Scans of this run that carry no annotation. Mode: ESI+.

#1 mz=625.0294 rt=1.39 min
477.992 -- 6.0
540.007 -- 14.3
558.017 -- 4.4
622.029 -- 100.0
623.032 -- 16.4

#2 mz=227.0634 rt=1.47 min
81.044 -- 7.1
83.058 -- 35.4
84.063 -- 7.5
93.043 -- 11.8
95.060 -- 10.0
108.057 -- 13.2
109.065 -- 22.1
110.070 -- 44.4
136.052 -- 100.0
137.056 -- 10.8
138.102 -- 6.5
154.065 -- 22.2
182.057 -- 7.4
182.094 -- 36.6

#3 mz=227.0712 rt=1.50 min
83.059 -- 28.8
84.958 -- 10.1
93.043 -- 15.0
95.060 -- 21.6
109.063 -- 34.2
110.071 -- 100.0
118.039 -- 6.4
136.050 -- 86.2
138.103 -- 12.1
154.062 -- 34.6
161.096 -- 7.4
182.055 -- 7.2
182.094 -- 54.3
210.048 -- 9.9

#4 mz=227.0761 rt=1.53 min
82.051 -- 11.8
83.058 -- 20.0
93.042 -- 20.5
108.053 -- 24.4
109.065 -- 12.8
110.072 -- 100.0
136.051 -- 100.0
138.107 -- 10.9
148.954 -- 8.2
149.057 -- 7.7
179.002 -- 8.7
182.062 -- 9.8
182.093 -- 80.2
184.993 -- 8.0

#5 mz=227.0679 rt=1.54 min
81.043 -- 4.2
83.060 -- 13.0
84.958 -- 5.7
93.043 -- 29.0
95.059 -- 6.5
109.064 -- 13.9
110.072 -- 62.8
111.075 -- 4.8
113.965 -- 6.0
118.039 -- 6.6
136.051 -- 100.0
137.056 -- 6.4
138.103 -- 7.7
182.095 -- 34.8

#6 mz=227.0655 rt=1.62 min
81.045 -- 11.7
83.058 -- 11.4
84.955 -- 9.5
93.044 -- 16.3
95.059 -- 11.8
110.070 -- 100.0
111.053 -- 11.7
111.076 -- 5.5
136.052 -- 74.3
137.059 -- 11.0
138.102 -- 6.1
154.064 -- 8.9
182.055 -- 6.6
182.094 -- 21.5

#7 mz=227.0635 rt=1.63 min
81.042 -- 7.2
82.049 -- 5.7
83.058 -- 10.4
93.044 -- 14.5
108.055 -- 6.2
109.063 -- 14.3
110.071 -- 80.2
111.056 -- 7.6
111.078 -- 8.2
136.051 -- 100.0
137.053 -- 13.7
154.062 -- 9.6
182.096 -- 29.5
183.101 -- 8.9

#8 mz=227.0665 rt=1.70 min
81.067 -- 7.3
83.060 -- 15.5
93.043 -- 20.2
109.039 -- 7.3
109.063 -- 11.1
109.995 -- 6.7
110.071 -- 64.4
118.040 -- 9.1
121.077 -- 6.8
136.052 -- 100.0
138.103 -- 15.0
154.063 -- 8.3
182.096 -- 46.6
207.991 -- 8.0

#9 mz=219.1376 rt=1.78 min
78.996 -- 4.7
82.067 -- 4.8
83.072 -- 5.1
84.079 -- 100.0
84.958 -- 13.7
85.062 -- 13.0
85.083 -- 6.9
111.093 -- 6.3
128.071 -- 14.9
129.074 -- 4.7
133.960 -- 4.7
155.083 -- 19.7
182.033 -- 5.5
219.137 -- 5.7

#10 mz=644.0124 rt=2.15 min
222.034 -- 5.2
346.987 -- 5.2
353.208 -- 5.9
415.880 -- 11.1
416.919 -- 8.0
462.473 -- 7.5
468.305 -- 5.2
480.510 -- 7.0
487.900 -- 7.0
500.987 -- 9.6
541.830 -- 9.8
608.858 -- 6.5
617.848 -- 5.7
644.012 -- 100.0

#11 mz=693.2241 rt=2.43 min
213.057 -- 15.2
231.067 -- 14.0
249.081 -- 14.5
263.065 -- 9.7
275.058 -- 16.2
366.092 -- 19.3
383.053 -- 40.4
385.105 -- 11.3
401.064 -- 60.7
402.064 -- 13.0
429.094 -- 100.0
430.096 -- 12.2
447.106 -- 25.1
475.138 -- 20.6

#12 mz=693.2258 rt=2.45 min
213.060 -- 8.8
249.079 -- 10.3
263.062 -- 8.8
339.063 -- 10.0
358.063 -- 7.6
383.051 -- 33.5
385.106 -- 12.1
401.065 -- 43.3
429.096 -- 100.0
430.098 -- 12.8
431.103 -- 8.9
447.103 -- 14.3
475.142 -- 18.2
476.140 -- 8.8

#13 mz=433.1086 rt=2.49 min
109.995 -- 5.7
116.067 -- 7.5
136.078 -- 5.8
142.088 -- 13.8
228.050 -- 100.0
230.054 -- 8.0
231.101 -- 19.9
248.036 -- 7.3
248.133 -- 15.8
258.046 -- 6.7
270.112 -- 13.3
274.103 -- 7.3
276.042 -- 6.6
283.028 -- 7.5

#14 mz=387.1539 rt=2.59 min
86.021 -- 4.1
93.044 -- 4.5
110.071 -- 36.3
132.029 -- 36.4
136.051 -- 47.4
155.017 -- 12.5
160.061 -- 5.9
182.057 -- 12.0
182.094 -- 100.0
211.008 -- 28.5
228.101 -- 23.6

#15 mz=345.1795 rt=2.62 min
98.097 -- 11.3
114.056 -- 13.8
116.071 -- 4.4
138.068 -- 4.0
142.087 -- 100.0
143.091 -- 12.3
144.102 -- 9.5
165.106 -- 5.5
170.081 -- 4.6
188.093 -- 5.0
236.109 -- 6.5

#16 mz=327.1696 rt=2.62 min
83.058 -- 8.7
110.072 -- 17.6
136.051 -- 43.6
137.057 -- 11.9
142.086 -- 4.1
154.062 -- 7.9
164.045 -- 5.9
182.095 -- 100.0
183.095 -- 4.7
210.093 -- 8.4
228.102 -- 5.8
235.125 -- 4.6

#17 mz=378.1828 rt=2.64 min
112.086 -- 13.4
116.070 -- 33.7
128.072 -- 48.4
140.975 -- 18.2
158.029 -- 21.3
161.987 -- 36.4
173.092 -- 16.6
175.120 -- 56.8
176.075 -- 100.0
234.008 -- 17.0
236.048 -- 17.1
260.003 -- 13.9
277.012 -- 13.6
378.185 -- 64.3

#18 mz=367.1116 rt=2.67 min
85.010 -- 5.7
160.000 -- 62.2
160.059 -- 5.4
171.943 -- 5.2
178.013 -- 6.0
178.037 -- 6.0
178.076 -- 7.4
205.085 -- 5.7
206.042 -- 100.0
209.094 -- 59.7
210.092 -- 12.5
221.008 -- 5.4
228.102 -- 5.4
347.206 -- 5.5

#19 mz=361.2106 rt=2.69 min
112.088 -- 11.4
116.070 -- 11.9
158.093 -- 19.9
159.080 -- 12.6
160.061 -- 5.2
175.123 -- 5.9
187.006 -- 5.2
201.100 -- 5.5
202.089 -- 6.7
219.115 -- 9.1
237.046 -- 5.7
261.125 -- 5.4
291.170 -- 100.0
292.170 -- 18.6

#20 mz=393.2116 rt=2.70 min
80.946 -- 5.4
84.080 -- 5.8
110.071 -- 6.1
142.049 -- 8.6
177.131 -- 10.8
197.057 -- 6.8
225.113 -- 7.0
240.027 -- 7.4
248.205 -- 5.8
252.098 -- 6.8
304.178 -- 6.5
326.973 -- 6.5
342.982 -- 6.5
393.215 -- 100.0

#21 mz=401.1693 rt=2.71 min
100.039 -- 12.1
110.071 -- 21.3
136.052 -- 39.6
137.058 -- 6.8
146.046 -- 18.2
152.073 -- 21.4
174.078 -- 20.5
178.054 -- 10.0
182.055 -- 13.4
182.095 -- 100.0
183.063 -- 5.4
183.098 -- 8.6
224.092 -- 14.7
228.102 -- 36.6

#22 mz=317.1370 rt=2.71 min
98.094 -- 23.3
114.054 -- 11.9
142.087 -- 100.0
143.086 -- 4.3
151.085 -- 5.3
152.048 -- 5.2
158.117 -- 7.6
165.108 -- 4.2
167.998 -- 5.2
179.084 -- 15.0
207.079 -- 6.5

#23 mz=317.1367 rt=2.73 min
98.095 -- 16.5
98.986 -- 7.9
114.053 -- 23.2
131.090 -- 8.1
142.088 -- 100.0
143.092 -- 20.0
153.051 -- 8.9
155.049 -- 9.9
158.118 -- 23.7
179.084 -- 34.1
180.087 -- 8.4
213.089 -- 8.4
217.101 -- 10.4
264.917 -- 8.1

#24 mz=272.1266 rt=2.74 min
83.058 -- 37.2
84.044 -- 8.4
109.039 -- 6.6
110.967 -- 6.2
111.056 -- 100.0
114.059 -- 6.0
115.010 -- 5.0
137.036 -- 13.7
155.044 -- 10.1
155.082 -- 10.4
164.949 -- 5.7
178.107 -- 6.2
183.077 -- 18.5
270.147 -- 5.7

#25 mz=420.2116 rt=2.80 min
114.055 -- 16.2
141.066 -- 8.0
142.087 -- 10.9
146.046 -- 12.0
174.076 -- 6.7
184.080 -- 5.2
184.111 -- 17.0
188.094 -- 17.6
201.103 -- 6.6
230.117 -- 5.2
247.144 -- 100.0
248.149 -- 15.0
374.171 -- 4.3
420.210 -- 14.5

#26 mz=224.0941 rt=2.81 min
79.051 -- 13.9
91.054 -- 21.0
106.065 -- 30.7
107.048 -- 100.0
108.051 -- 14.4
109.028 -- 14.3
119.048 -- 15.4
132.046 -- 20.8
134.060 -- 24.5
135.045 -- 49.9
137.060 -- 16.5
151.062 -- 38.0
160.041 -- 45.0
178.053 -- 21.9

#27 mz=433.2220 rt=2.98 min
116.071 -- 7.4
130.064 -- 14.3
132.083 -- 8.5
142.087 -- 11.6
158.096 -- 10.7
159.094 -- 15.8
170.060 -- 16.2
175.123 -- 15.7
185.073 -- 23.2
186.079 -- 7.8
231.115 -- 100.0
232.060 -- 19.2
232.117 -- 21.7
433.224 -- 28.2

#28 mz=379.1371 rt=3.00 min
84.042 -- 31.1
86.021 -- 13.9
105.037 -- 7.6
112.079 -- 8.4
128.071 -- 100.0
130.052 -- 11.2
132.029 -- 76.3
133.027 -- 11.8
156.107 -- 19.5
157.104 -- 9.2
160.061 -- 42.8
170.056 -- 7.2
174.077 -- 29.3
222.024 -- 7.4

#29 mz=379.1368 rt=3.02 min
84.042 -- 31.2
86.022 -- 16.8
128.070 -- 61.8
130.050 -- 8.7
132.030 -- 100.0
132.068 -- 7.8
133.973 -- 5.7
139.078 -- 4.9
156.065 -- 9.5
156.102 -- 8.1
160.060 -- 18.8
161.064 -- 7.1
174.079 -- 18.4
175.080 -- 6.0

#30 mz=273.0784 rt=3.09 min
84.995 -- 25.9
91.054 -- 22.6
107.048 -- 25.6
119.049 -- 37.5
128.003 -- 24.0
136.076 -- 100.0
146.012 -- 35.8
164.108 -- 45.2
192.037 -- 21.5
208.097 -- 32.0
238.041 -- 32.8
248.063 -- 38.0
256.059 -- 21.8
266.072 -- 26.9

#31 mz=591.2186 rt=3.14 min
217.054 -- 14.5
243.069 -- 33.1
261.078 -- 23.3
269.048 -- 44.2
279.087 -- 25.1
287.058 -- 49.9
299.126 -- 34.0
305.068 -- 100.0
315.097 -- 14.4
324.093 -- 25.1
333.099 -- 20.3
455.146 -- 24.7
499.131 -- 34.2
545.178 -- 26.1

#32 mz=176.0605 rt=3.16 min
81.959 -- 7.9
84.959 -- 7.7
102.059 -- 8.2
104.010 -- 7.2
109.987 -- 8.5
110.987 -- 11.3
116.073 -- 7.9
129.103 -- 100.0
130.104 -- 12.8
132.034 -- 7.2
133.930 -- 7.2
147.036 -- 8.5
166.003 -- 8.5
167.013 -- 7.9

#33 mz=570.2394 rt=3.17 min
142.087 -- 9.7
150.062 -- 8.1
181.093 -- 19.5
238.061 -- 7.4
275.061 -- 9.3
287.060 -- 9.5
293.926 -- 9.3
294.109 -- 40.0
298.049 -- 8.7
299.124 -- 100.0
300.126 -- 20.5
313.128 -- 7.6
321.108 -- 18.4
384.837 -- 7.6

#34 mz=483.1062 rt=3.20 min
182.046 -- 6.7
203.994 -- 4.7
204.032 -- 8.5
220.008 -- 5.8
232.988 -- 6.3
253.145 -- 9.4
293.061 -- 4.6
294.056 -- 7.6
294.109 -- 14.2
322.036 -- 13.0
324.052 -- 7.5
365.081 -- 100.0
366.084 -- 10.2
483.104 -- 48.3

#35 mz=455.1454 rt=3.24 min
91.011 -- 4.0
160.037 -- 4.3
188.032 -- 32.1
192.008 -- 18.4
220.004 -- 63.0
221.006 -- 4.0
234.074 -- 52.8
264.080 -- 9.5
266.046 -- 100.0
267.046 -- 13.3
268.043 -- 6.2
270.136 -- 4.1

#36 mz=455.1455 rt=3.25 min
87.976 -- 4.1
160.039 -- 10.6
188.031 -- 15.6
191.068 -- 5.3
192.010 -- 18.5
220.004 -- 100.0
221.010 -- 10.7
234.075 -- 54.4
235.078 -- 12.1
264.079 -- 7.7
266.048 -- 97.9
268.042 -- 4.2
270.096 -- 4.9
270.136 -- 5.1

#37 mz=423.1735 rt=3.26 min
84.042 -- 4.0
91.012 -- 6.5
144.101 -- 4.0
160.036 -- 19.8
171.087 -- 5.1
188.033 -- 26.0
189.035 -- 5.9
192.104 -- 5.1
234.073 -- 100.0
235.082 -- 7.3

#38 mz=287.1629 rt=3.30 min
98.096 -- 21.6
114.055 -- 8.3
128.003 -- 4.1
142.087 -- 100.0
143.093 -- 6.0
153.077 -- 4.9
167.121 -- 9.6
195.116 -- 14.8

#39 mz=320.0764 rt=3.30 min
86.098 -- 19.3
114.055 -- 9.4
128.985 -- 6.0
142.087 -- 100.0
144.007 -- 8.0
152.093 -- 6.0
174.046 -- 7.2
179.944 -- 7.8
197.079 -- 6.0
205.083 -- 11.2
247.088 -- 6.2
265.161 -- 8.0
274.946 -- 6.2
320.076 -- 7.0

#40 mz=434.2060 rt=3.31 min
113.071 -- 4.6
132.080 -- 8.6
158.090 -- 5.0
159.091 -- 11.6
170.061 -- 7.7
185.074 -- 30.5
186.077 -- 7.7
203.082 -- 7.5
231.115 -- 100.0
232.119 -- 21.0
328.134 -- 4.9

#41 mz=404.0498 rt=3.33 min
146.033 -- 16.4
148.044 -- 15.1
164.003 -- 35.4
164.040 -- 10.6
182.047 -- 16.1
192.034 -- 39.0
194.052 -- 11.4
204.016 -- 11.1
214.016 -- 9.7
216.033 -- 71.0
217.032 -- 9.7
231.114 -- 9.4
248.004 -- 19.2
289.031 -- 100.0

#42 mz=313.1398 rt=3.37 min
195.113 -- 100.0
196.115 -- 8.5
267.098 -- 9.0
313.139 -- 91.9

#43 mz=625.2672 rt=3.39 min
289.080 -- 24.5
335.122 -- 40.8
336.125 -- 5.2
393.972 -- 5.2
475.996 -- 4.1
477.990 -- 6.7
540.007 -- 17.4
558.018 -- 6.9
622.028 -- 100.0
623.032 -- 24.7

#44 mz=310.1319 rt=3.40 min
84.079 -- 15.4
127.086 -- 9.0
128.071 -- 13.1
156.104 -- 39.4
157.107 -- 7.1
195.113 -- 100.0
196.097 -- 10.7
199.110 -- 5.3
248.079 -- 4.4
257.081 -- 6.6
267.100 -- 9.5
275.093 -- 4.7
283.059 -- 4.6
301.072 -- 4.6

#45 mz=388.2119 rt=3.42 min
85.080 -- 8.3
128.072 -- 33.4
142.087 -- 100.0
153.068 -- 13.4
156.103 -- 26.6
164.113 -- 7.1
180.096 -- 6.6
185.070 -- 11.7
203.946 -- 5.5
208.011 -- 5.5
231.119 -- 12.5
250.124 -- 14.3
273.049 -- 12.8
275.092 -- 6.9

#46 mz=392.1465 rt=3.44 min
130.064 -- 12.6
132.081 -- 18.3
146.059 -- 8.8
156.104 -- 6.0
159.093 -- 38.7
160.094 -- 5.2
185.073 -- 37.9
186.074 -- 8.8
203.085 -- 17.0
204.089 -- 5.4
231.117 -- 100.0
232.119 -- 12.1
283.125 -- 5.3
289.086 -- 11.3

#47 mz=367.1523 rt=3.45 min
84.041 -- 14.3
103.054 -- 16.5
119.075 -- 28.1
120.080 -- 100.0
121.081 -- 7.8
132.089 -- 7.6
136.078 -- 7.6
148.115 -- 23.8
192.102 -- 88.6
218.874 -- 7.2
251.991 -- 8.4
266.039 -- 7.2
266.950 -- 7.2
365.164 -- 7.2

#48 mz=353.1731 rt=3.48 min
91.054 -- 23.9
110.074 -- 10.0
119.051 -- 31.5
119.080 -- 11.1
121.067 -- 17.6
134.059 -- 10.3
135.069 -- 26.4
136.076 -- 100.0
148.082 -- 11.2
162.057 -- 12.1
164.106 -- 11.6
185.145 -- 7.6
208.099 -- 97.7
209.100 -- 9.6

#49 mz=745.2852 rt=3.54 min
239.103 -- 17.4
266.115 -- 6.8
295.092 -- 10.1
338.096 -- 4.1
384.140 -- 100.0
385.142 -- 16.2

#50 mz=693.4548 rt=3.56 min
157.120 -- 8.6
175.120 -- 17.3
254.120 -- 8.0
277.078 -- 7.0
314.037 -- 11.0
360.078 -- 7.8
377.209 -- 7.2
406.127 -- 13.5
415.995 -- 9.4
446.042 -- 7.2
461.550 -- 8.2
484.000 -- 11.4
505.936 -- 7.2
693.450 -- 100.0

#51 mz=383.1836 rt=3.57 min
107.049 -- 7.0
135.043 -- 12.6
137.061 -- 7.5
152.073 -- 50.2
177.066 -- 6.8
178.055 -- 27.6
180.106 -- 18.3
220.070 -- 11.7
224.094 -- 53.0
225.098 -- 10.7
239.102 -- 100.0
266.111 -- 29.8
295.093 -- 19.8
338.099 -- 7.3

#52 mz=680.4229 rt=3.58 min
105.074 -- 2.7
129.104 -- 4.8
140.071 -- 3.7
175.122 -- 15.3
176.129 -- 3.7
191.147 -- 3.0
224.100 -- 3.8
227.105 -- 3.6
286.119 -- 2.8
290.153 -- 4.1
456.016 -- 3.1
568.340 -- 4.3
622.045 -- 3.2
680.422 -- 100.0

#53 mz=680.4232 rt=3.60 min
175.121 -- 20.8
194.960 -- 2.8
255.114 -- 3.7
272.136 -- 3.1
536.977 -- 3.2
552.639 -- 3.0
565.399 -- 3.4
588.315 -- 2.9
590.318 -- 5.6
591.311 -- 3.1
637.281 -- 3.0
662.460 -- 4.2
677.356 -- 3.1
680.422 -- 100.0

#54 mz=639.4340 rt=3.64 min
133.095 -- 1.6
210.079 -- 1.3
232.134 -- 2.5
319.245 -- 1.3
323.155 -- 1.4
451.324 -- 1.3
520.274 -- 1.6
544.363 -- 1.9
565.397 -- 1.5
568.374 -- 2.4
586.387 -- 1.6
600.277 -- 1.2
620.268 -- 1.4
639.433 -- 100.0

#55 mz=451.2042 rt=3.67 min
174.052 -- 13.1
202.048 -- 36.5
248.090 -- 100.0
249.094 -- 13.2

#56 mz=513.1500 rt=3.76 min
202.046 -- 4.4
248.090 -- 5.6
263.993 -- 100.0
264.997 -- 15.2
310.036 -- 70.7
311.039 -- 11.2
311.163 -- 4.8
312.034 -- 4.5
395.222 -- 4.7

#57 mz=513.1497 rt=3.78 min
87.976 -- 12.5
91.013 -- 6.5
142.090 -- 5.8
154.094 -- 4.4
158.118 -- 5.6
220.005 -- 4.4
236.004 -- 5.8
248.091 -- 12.7
263.994 -- 99.9
264.995 -- 15.2
310.037 -- 100.0
311.044 -- 13.6
311.149 -- 4.7
312.035 -- 8.4

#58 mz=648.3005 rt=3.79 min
242.072 -- 26.6
248.089 -- 28.3
260.084 -- 34.3
278.094 -- 100.0
279.096 -- 12.4
296.103 -- 36.3
327.162 -- 5.0
345.174 -- 14.0
417.157 -- 21.2
418.158 -- 4.7
435.163 -- 5.5
445.187 -- 18.2
463.199 -- 20.4
464.201 -- 5.2

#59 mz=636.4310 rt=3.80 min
115.087 -- 5.4
202.045 -- 2.7
232.058 -- 9.1
248.090 -- 14.6
278.088 -- 1.8
323.181 -- 1.8
337.254 -- 2.4
431.206 -- 2.4
434.191 -- 4.7
529.367 -- 1.8
547.392 -- 2.5
565.395 -- 11.4
566.401 -- 8.2
636.432 -- 100.0

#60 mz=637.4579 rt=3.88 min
100.074 -- 5.0
133.061 -- 4.1
228.100 -- 7.5
229.159 -- 4.0
230.080 -- 4.4
248.090 -- 11.2
364.115 -- 3.4
407.972 -- 4.4
512.354 -- 4.5
565.390 -- 4.1
567.312 -- 5.1
602.336 -- 3.9
618.440 -- 5.1
637.451 -- 100.0

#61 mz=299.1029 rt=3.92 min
103.005 -- 20.9
110.072 -- 9.6
119.071 -- 19.8
120.082 -- 100.0
130.065 -- 28.6
133.085 -- 10.7
146.064 -- 9.8
148.114 -- 42.8
159.095 -- 15.5
164.029 -- 13.2
170.066 -- 13.7
181.074 -- 56.4
192.106 -- 47.9
299.104 -- 55.0

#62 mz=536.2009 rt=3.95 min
181.075 -- 10.3
260.092 -- 10.2
299.103 -- 100.0
300.106 -- 13.5

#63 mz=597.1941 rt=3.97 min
212.090 -- 9.6
226.109 -- 6.5
231.116 -- 4.7
232.037 -- 7.0
247.052 -- 17.0
275.043 -- 77.9
276.046 -- 6.3
321.086 -- 100.0
322.088 -- 21.4
323.191 -- 5.1
325.177 -- 78.1
326.178 -- 10.1
357.143 -- 7.2
595.400 -- 5.1

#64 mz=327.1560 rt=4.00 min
99.086 -- 9.4
110.073 -- 15.1
138.100 -- 11.7
154.061 -- 15.8
181.101 -- 8.9
182.060 -- 9.6
210.126 -- 9.2
212.091 -- 11.9
226.106 -- 17.7
242.045 -- 15.4
256.110 -- 14.0
266.120 -- 9.2
325.182 -- 15.8
327.154 -- 100.0

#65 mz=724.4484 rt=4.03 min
133.061 -- 2.3
159.078 -- 2.5
247.143 -- 47.0
248.145 -- 6.2
319.245 -- 2.3
321.089 -- 2.4
337.258 -- 4.5
442.292 -- 2.4
448.205 -- 2.4
469.305 -- 2.6
565.395 -- 11.1
566.398 -- 2.4
721.445 -- 2.9
724.449 -- 100.0

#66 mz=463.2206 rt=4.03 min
120.083 -- 8.5
132.081 -- 12.9
142.085 -- 13.1
144.082 -- 10.1
159.089 -- 13.7
170.064 -- 7.4
185.071 -- 19.0
199.073 -- 12.1
203.082 -- 9.0
205.120 -- 13.5
227.105 -- 15.8
231.115 -- 100.0
232.122 -- 19.6
259.109 -- 8.9

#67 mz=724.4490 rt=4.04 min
112.090 -- 2.5
132.030 -- 2.1
158.094 -- 3.9
175.122 -- 2.7
229.107 -- 2.4
247.143 -- 30.0
248.145 -- 3.7
317.147 -- 2.1
321.087 -- 2.0
337.263 -- 2.2
448.196 -- 1.9
565.398 -- 14.3
566.396 -- 4.7
724.448 -- 100.0

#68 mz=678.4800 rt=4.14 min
170.090 -- 1.9
285.074 -- 2.3
355.269 -- 2.7
547.380 -- 3.4
565.397 -- 22.6
566.403 -- 8.9
567.403 -- 2.3
605.337 -- 3.1
610.343 -- 6.1
611.335 -- 3.0
620.296 -- 2.7
675.348 -- 5.1
676.342 -- 3.8
678.480 -- 100.0

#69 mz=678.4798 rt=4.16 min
116.032 -- 3.5
157.108 -- 3.6
291.178 -- 4.5
304.098 -- 5.0
350.133 -- 10.1
351.141 -- 4.2
434.252 -- 3.4
446.221 -- 3.4
533.471 -- 3.5
540.292 -- 7.9
547.378 -- 11.6
565.392 -- 31.3
566.402 -- 11.2
678.480 -- 100.0

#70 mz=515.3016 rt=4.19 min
106.049 -- 27.1
128.032 -- 12.3
337.258 -- 16.6
413.270 -- 31.9
431.281 -- 22.7
442.298 -- 18.1
456.310 -- 20.5
460.309 -- 30.0
461.313 -- 11.2
472.276 -- 9.0
486.256 -- 10.0
500.299 -- 100.0
501.301 -- 17.4
504.262 -- 17.6

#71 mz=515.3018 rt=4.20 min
106.049 -- 31.5
128.032 -- 20.1
337.255 -- 12.7
413.269 -- 50.4
431.279 -- 32.0
442.296 -- 18.3
456.309 -- 20.2
460.308 -- 29.7
472.276 -- 10.1
486.254 -- 11.3
498.259 -- 7.6
500.299 -- 100.0
501.303 -- 25.9
504.265 -- 20.5

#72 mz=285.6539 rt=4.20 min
95.086 -- 95.1
105.067 -- 40.3
121.102 -- 47.9
161.133 -- 51.4
192.025 -- 51.4
198.026 -- 43.8
206.118 -- 44.4
211.153 -- 53.5
215.122 -- 100.0
224.130 -- 97.9
244.136 -- 38.9
249.137 -- 45.1
249.813 -- 38.9
268.144 -- 41.0

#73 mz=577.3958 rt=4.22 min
93.070 -- 4.0
127.087 -- 6.0
128.070 -- 86.5
129.073 -- 4.1
170.096 -- 12.6
172.107 -- 4.6
173.097 -- 4.7
337.256 -- 4.7
460.288 -- 3.6
522.276 -- 6.9
534.274 -- 7.7
540.290 -- 11.4
552.285 -- 9.4
577.396 -- 100.0

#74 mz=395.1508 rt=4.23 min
79.052 -- 12.4
100.038 -- 19.5
102.054 -- 8.6
110.022 -- 10.1
110.074 -- 19.7
128.036 -- 12.6
128.072 -- 29.8
146.046 -- 100.0
147.052 -- 8.8
152.074 -- 13.4
156.078 -- 11.8
174.077 -- 47.3
175.119 -- 8.8
176.076 -- 32.6

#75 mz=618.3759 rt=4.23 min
182.093 -- 23.3
228.100 -- 100.0
229.103 -- 9.2
331.957 -- 17.0
351.967 -- 10.0
393.973 -- 31.2
413.978 -- 12.1
415.975 -- 15.8
455.988 -- 22.1
475.995 -- 26.9
477.989 -- 39.1
540.010 -- 97.9
541.007 -- 14.3
558.016 -- 33.9

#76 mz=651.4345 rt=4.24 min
147.111 -- 27.5
159.081 -- 17.5
176.107 -- 23.0
196.114 -- 11.3
211.146 -- 11.5
242.117 -- 15.4
355.266 -- 14.2
438.301 -- 10.9
502.352 -- 12.5
543.410 -- 12.1
561.399 -- 100.0
562.409 -- 51.3
563.399 -- 14.4
651.428 -- 42.7

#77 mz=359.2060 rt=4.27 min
102.056 -- 5.1
135.118 -- 4.5
144.104 -- 7.3
159.079 -- 4.7
177.091 -- 100.0
178.094 -- 9.3
207.099 -- 21.3
217.125 -- 5.3
253.143 -- 7.1
260.092 -- 33.2
277.202 -- 4.8
283.156 -- 5.1
315.008 -- 4.8
343.254 -- 5.2

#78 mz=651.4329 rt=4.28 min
172.108 -- 17.6
484.332 -- 5.1
527.377 -- 4.7
543.398 -- 5.0
561.402 -- 100.0
562.406 -- 51.9
563.406 -- 9.4
587.379 -- 4.2
651.431 -- 30.9

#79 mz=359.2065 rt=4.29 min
177.090 -- 100.0
178.095 -- 11.1
192.071 -- 4.2
207.099 -- 8.3
253.143 -- 4.2
260.090 -- 19.1

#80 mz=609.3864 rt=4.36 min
102.057 -- 6.6
116.069 -- 4.9
148.061 -- 5.8
158.093 -- 4.7
175.121 -- 32.2
176.121 -- 5.6
201.101 -- 6.6
219.111 -- 100.0
220.116 -- 9.3
337.255 -- 4.8
554.306 -- 11.2
609.385 -- 96.0

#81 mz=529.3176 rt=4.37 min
120.067 -- 11.7
142.048 -- 10.6
337.255 -- 9.5
413.267 -- 23.1
431.276 -- 14.1
456.313 -- 10.1
470.326 -- 100.0
471.332 -- 12.0
474.319 -- 22.1
486.253 -- 11.3
514.315 -- 34.8
515.314 -- 13.7
522.277 -- 20.7
527.310 -- 17.3

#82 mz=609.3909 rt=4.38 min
158.094 -- 6.6
175.122 -- 38.1
219.112 -- 99.7
220.115 -- 6.2
337.259 -- 10.2
355.264 -- 4.9
501.387 -- 5.9
505.266 -- 5.8
549.290 -- 5.8
554.308 -- 37.4
555.281 -- 4.8
562.218 -- 7.7
607.442 -- 6.5
609.386 -- 100.0

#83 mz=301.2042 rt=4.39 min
81.068 -- 14.5
95.086 -- 14.5
109.101 -- 13.5
111.079 -- 16.7
119.088 -- 12.4
130.049 -- 14.9
141.065 -- 13.5
159.115 -- 19.5
161.134 -- 22.3
209.134 -- 12.2
239.182 -- 11.5
247.143 -- 100.0
253.199 -- 12.8
292.202 -- 14.5

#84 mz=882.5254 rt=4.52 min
152.072 -- 5.1
198.078 -- 47.8
199.082 -- 6.3
337.257 -- 5.3
534.323 -- 24.6
535.326 -- 8.9
552.332 -- 100.0
553.337 -- 35.3
554.335 -- 6.2
570.343 -- 54.5
571.348 -- 17.3
572.348 -- 4.4
588.353 -- 37.7
589.355 -- 13.1

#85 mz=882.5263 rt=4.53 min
152.071 -- 6.2
198.078 -- 60.8
199.082 -- 5.6
337.254 -- 5.5
534.322 -- 26.6
535.330 -- 7.7
552.333 -- 100.0
553.336 -- 37.7
554.339 -- 7.7
570.343 -- 54.4
571.346 -- 15.6
572.350 -- 4.0
588.354 -- 39.0
589.356 -- 11.9

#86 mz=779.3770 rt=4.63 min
208.045 -- 16.2
237.024 -- 13.3
254.051 -- 32.2
297.056 -- 7.0
319.247 -- 7.7
337.254 -- 18.1
343.061 -- 20.6
343.098 -- 75.0
344.100 -- 12.3
355.264 -- 6.8
389.104 -- 100.0
390.107 -- 14.3
725.347 -- 8.5
743.352 -- 19.6

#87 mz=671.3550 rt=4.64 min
146.027 -- 23.7
160.064 -- 9.5
192.035 -- 54.0
218.050 -- 17.6
235.043 -- 25.1
235.078 -- 11.3
281.083 -- 100.0
282.083 -- 11.1
283.081 -- 8.6
319.242 -- 13.1
337.256 -- 40.3
338.260 -- 14.4
355.263 -- 20.9
635.339 -- 18.5

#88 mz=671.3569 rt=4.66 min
104.052 -- 9.1
142.088 -- 7.2
146.028 -- 39.4
160.063 -- 8.0
172.045 -- 7.7
192.035 -- 60.5
193.037 -- 8.9
218.052 -- 7.9
235.040 -- 22.9
281.083 -- 100.0
282.086 -- 10.1
283.084 -- 8.3
337.254 -- 23.3
355.267 -- 10.2

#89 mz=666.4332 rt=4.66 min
104.053 -- 39.3
146.030 -- 38.7
187.111 -- 28.9
192.034 -- 84.0
218.052 -- 31.6
230.120 -- 34.4
235.045 -- 34.8
258.147 -- 26.9
281.082 -- 100.0
319.244 -- 25.4
337.259 -- 50.0
355.272 -- 29.3
412.282 -- 21.4
566.354 -- 22.4

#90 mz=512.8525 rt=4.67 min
159.119 -- 58.0
161.137 -- 30.8
175.153 -- 20.0
260.191 -- 100.0
269.194 -- 31.2
319.249 -- 28.4
337.258 -- 65.3
354.284 -- 83.6
372.294 -- 78.0
373.296 -- 23.3
445.833 -- 30.0
446.334 -- 27.6
455.340 -- 34.3
477.342 -- 23.1

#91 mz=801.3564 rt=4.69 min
262.101 -- 2.3
322.043 -- 3.6
324.054 -- 3.0
365.043 -- 2.3
411.086 -- 10.6
413.258 -- 3.5
500.304 -- 3.4
505.315 -- 6.5
514.323 -- 2.5
524.298 -- 2.7
537.296 -- 2.6
596.321 -- 2.7
799.350 -- 5.4
801.357 -- 100.0

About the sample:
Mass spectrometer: maXis
Sample: method: maXis Q-ToF LC-MS/MS; run type: standard; material: synthetic conjugated bile acid mixture (bile acids CA, CDCA, DCA, HDCA, UDCA, muricholic acids with amino acids)
Project: Synthetic Conjugated Bile Acid Mixtures qtof
Tags: bile acids, synthesis, standards
